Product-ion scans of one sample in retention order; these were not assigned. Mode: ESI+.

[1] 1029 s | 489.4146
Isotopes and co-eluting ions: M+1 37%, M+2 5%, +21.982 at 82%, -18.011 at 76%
mass	436.449	355.505	292.447	186.767	160.598	143.806	53.407
norm. int.	0.936	1.000	0.934	0.961	0.955	0.910	0.678

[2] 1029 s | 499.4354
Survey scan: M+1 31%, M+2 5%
mass	475.398	391.305	239.112	223.117	172.993	171.014	164.920	155.019	153.003	137.008	111.001	105.882
norm. int.	0.068	0.085	0.149	0.054	0.022	1.000	0.020	0.215	0.202	0.039	0.017	0.024

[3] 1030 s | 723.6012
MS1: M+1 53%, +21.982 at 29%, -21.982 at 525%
mass	723.598	570.087	534.373	212.081	165.806	96.938
norm. int.	1.000	0.133	0.146	0.148	0.141	0.120

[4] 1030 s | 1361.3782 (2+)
mass	2501.628	890.530	756.562	560.590	444.194	360.029	359.028	357.068	356.068	355.070	344.183	300.063	299.061	289.726	285.009	239.093	225.043	223.064
norm. int.	0.238	0.169	0.150	0.141	0.135	0.177	0.795	0.133	0.289	1.000	0.118	0.163	0.709	0.125	0.517	0.126	0.275	0.138

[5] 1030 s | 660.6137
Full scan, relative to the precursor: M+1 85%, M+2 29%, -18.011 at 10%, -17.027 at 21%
mass	643.592	601.953	399.845	391.306	389.395	355.074	305.021	171.014	155.019	153.003	148.008	110.025
norm. int.	0.223	0.043	0.043	0.255	0.037	0.038	0.042	1.000	0.171	0.185	0.036	0.035

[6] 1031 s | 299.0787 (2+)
mass	301.059	289.235	285.027	283.047	268.996	267.018	227.039	220.212	202.082	144.209	139.073	135.003	91.057	89.741	73.047
norm. int.	1.000	0.010	0.178	0.106	0.036	0.015	0.017	0.010	0.014	0.012	0.013	0.016	0.028	0.011	0.018

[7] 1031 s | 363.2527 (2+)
mass	355.430	284.016	184.398	167.034	149.023	132.684	104.992	99.117	77.548	77.411	66.355	59.027	57.070
norm. int.	0.025	0.018	0.017	0.023	1.000	0.017	0.029	0.025	0.024	0.015	0.016	0.013	0.971

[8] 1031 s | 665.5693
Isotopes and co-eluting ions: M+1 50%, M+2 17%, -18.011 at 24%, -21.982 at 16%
mass	665.568	647.643	449.910	388.406	383.398	381.384	366.375	235.802	155.801	102.862	100.112	91.992
norm. int.	0.341	0.580	0.245	0.242	0.967	1.000	0.265	0.247	0.244	0.195	0.779	0.513

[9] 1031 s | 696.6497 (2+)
mass	661.611	423.383	347.196	313.273	249.237	225.571	137.367	126.655	102.629	95.085	83.086	78.919	71.086	60.322	57.070	55.973
norm. int.	0.646	0.855	0.275	1.000	0.219	0.245	0.237	0.224	0.192	0.462	0.259	0.240	0.324	0.206	0.384	0.190

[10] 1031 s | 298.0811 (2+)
mass	300.062	284.030	283.030	282.051	267.999	266.019	226.042	91.992	91.057	73.047
norm. int.	1.000	0.201	0.015	0.122	0.031	0.016	0.020	0.013	0.025	0.018

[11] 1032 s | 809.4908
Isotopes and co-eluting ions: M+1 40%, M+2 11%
mass	531.095	408.195	340.003	220.259	213.040	150.167	123.117	111.116	109.101	97.101	95.085	85.101	83.085	81.070	71.086	67.054	57.070
norm. int.	0.336	0.335	0.831	0.265	0.337	0.302	0.486	0.420	0.853	0.675	0.900	0.584	0.427	0.549	1.000	0.282	0.677

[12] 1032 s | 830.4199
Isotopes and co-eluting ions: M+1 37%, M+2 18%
mass	698.418	388.430	288.114	264.062	77.890
norm. int.	0.979	0.938	1.000	0.875	0.794

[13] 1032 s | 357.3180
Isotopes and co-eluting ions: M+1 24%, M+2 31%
mass	352.356	272.705	209.078	131.088	117.073	113.026	105.036	95.016	93.037	79.021	77.005	75.026	71.086	61.011
norm. int.	0.027	0.026	0.043	0.035	0.051	0.037	0.048	1.000	0.034	0.048	0.146	0.020	0.028	0.059

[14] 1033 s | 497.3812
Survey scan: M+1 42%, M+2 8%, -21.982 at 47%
mass	497.379	484.764	215.811	215.693	203.698	181.460	154.341	144.219	112.745	90.139	89.225	89.156	77.454	67.692
norm. int.	1.000	0.540	0.518	0.424	0.516	0.528	0.441	0.429	0.496	0.381	0.404	0.452	0.437	0.390

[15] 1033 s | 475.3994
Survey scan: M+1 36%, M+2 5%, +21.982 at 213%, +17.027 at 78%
mass	242.750	171.014	155.019	141.073	102.955	91.992	66.095	64.977
norm. int.	0.239	1.000	0.277	0.245	0.191	0.257	0.166	0.367

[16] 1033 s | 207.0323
mass	207.032	149.096	137.022	109.101	95.085	66.968	64.977	60.056
norm. int.	0.688	0.494	0.443	0.872	0.686	0.386	1.000	0.731

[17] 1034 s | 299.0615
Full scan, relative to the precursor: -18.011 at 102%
mass	299.062	285.028	283.049	281.058	268.996	227.040	135.002	91.057	80.948	62.982
norm. int.	0.243	1.000	0.493	0.079	0.149	0.106	0.094	0.084	0.075	0.104

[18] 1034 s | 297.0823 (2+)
mass	299.061	283.030	281.050	266.998	265.019	225.042	91.057	73.047
norm. int.	1.000	0.186	0.107	0.036	0.015	0.028	0.030	0.020

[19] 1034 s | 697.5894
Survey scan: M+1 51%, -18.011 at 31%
mass	697.583	329.244	314.276	209.047	112.942
norm. int.	0.845	0.771	0.495	1.000	0.338

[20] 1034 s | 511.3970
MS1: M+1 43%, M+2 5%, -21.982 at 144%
mass	382.346	287.817	140.051	58.933
norm. int.	0.874	1.000	0.889	0.785

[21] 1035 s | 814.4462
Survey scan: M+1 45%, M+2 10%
mass	800.172	485.071	253.308	173.175	121.002	70.921
norm. int.	1.000	0.841	0.722	0.703	0.641	0.683

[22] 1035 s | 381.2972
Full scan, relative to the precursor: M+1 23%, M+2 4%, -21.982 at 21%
mass	381.294	372.909	370.910	357.037	299.074	290.255	269.127	195.843	192.041	126.123	91.991
norm. int.	1.000	0.239	0.199	0.194	0.205	0.224	0.203	0.212	0.208	0.194	0.339

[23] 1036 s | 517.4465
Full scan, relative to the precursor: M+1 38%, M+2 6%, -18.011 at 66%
mass	454.967	419.719	84.067	50.763
norm. int.	1.000	0.944	0.827	0.723

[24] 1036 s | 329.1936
mass	329.195	255.118	197.078	183.063	181.083	171.875	147.004	123.041	98.984
norm. int.	0.057	0.084	0.097	0.154	0.067	0.063	0.067	0.112	1.000

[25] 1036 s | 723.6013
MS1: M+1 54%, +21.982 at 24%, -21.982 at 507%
mass	723.601	271.892	213.831	91.998
norm. int.	1.000	0.195	0.132	0.245

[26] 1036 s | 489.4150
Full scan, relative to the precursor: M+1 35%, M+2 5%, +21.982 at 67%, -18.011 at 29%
mass	447.916	426.109	189.147	169.034	61.942
norm. int.	1.000	0.972	0.901	0.974	0.769

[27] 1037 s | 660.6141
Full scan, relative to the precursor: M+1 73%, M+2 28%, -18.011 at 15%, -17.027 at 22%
mass	643.585	391.305	273.883	171.014	155.018	153.003	88.963	84.103	66.059
norm. int.	0.220	0.268	0.046	1.000	0.224	0.182	0.047	0.039	0.036

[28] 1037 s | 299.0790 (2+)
mass	316.255	301.059	285.028	284.031	283.048	281.059	268.996	267.016	227.040	190.593	140.609	135.003	82.945	82.872	77.547	75.820	75.043	73.047
norm. int.	0.011	1.000	0.168	0.014	0.104	0.015	0.035	0.010	0.016	0.010	0.011	0.012	0.012	0.012	0.010	0.011	0.012	0.017

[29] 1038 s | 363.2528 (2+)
mass	300.382	236.059	225.898	219.269	206.527	149.023	111.836	104.992	99.116	95.638	82.906	70.320	61.477	57.070	50.922
norm. int.	0.019	0.017	0.016	0.018	0.017	1.000	0.016	0.028	0.039	0.017	0.017	0.016	0.018	0.920	0.014

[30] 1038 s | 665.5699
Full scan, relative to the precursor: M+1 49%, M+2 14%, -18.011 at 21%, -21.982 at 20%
mass	665.568	647.639	479.966	383.399	381.382	364.358	328.716	281.007	100.112	56.951
norm. int.	0.436	0.305	0.247	0.836	0.725	0.251	0.254	0.253	1.000	0.180

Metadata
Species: Homo sapiens
Acquired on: Thermo Q Exactive Orbitrap
Preparation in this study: Cells washed with saline, scraped into cold methanol with internal standards; polar lipids analysed on a C18 column (A549 also on C30), positive mode, Q Exactive Orbitrap, full scan 220-2500 m/z at 140,000 resolution.
Method: reversed phase C18, positive mode
Material: lung cancer cells
Strain: A549
Time: 24 hours
Genotype: wild type
Treatment: 13C3 serine tracer
Project: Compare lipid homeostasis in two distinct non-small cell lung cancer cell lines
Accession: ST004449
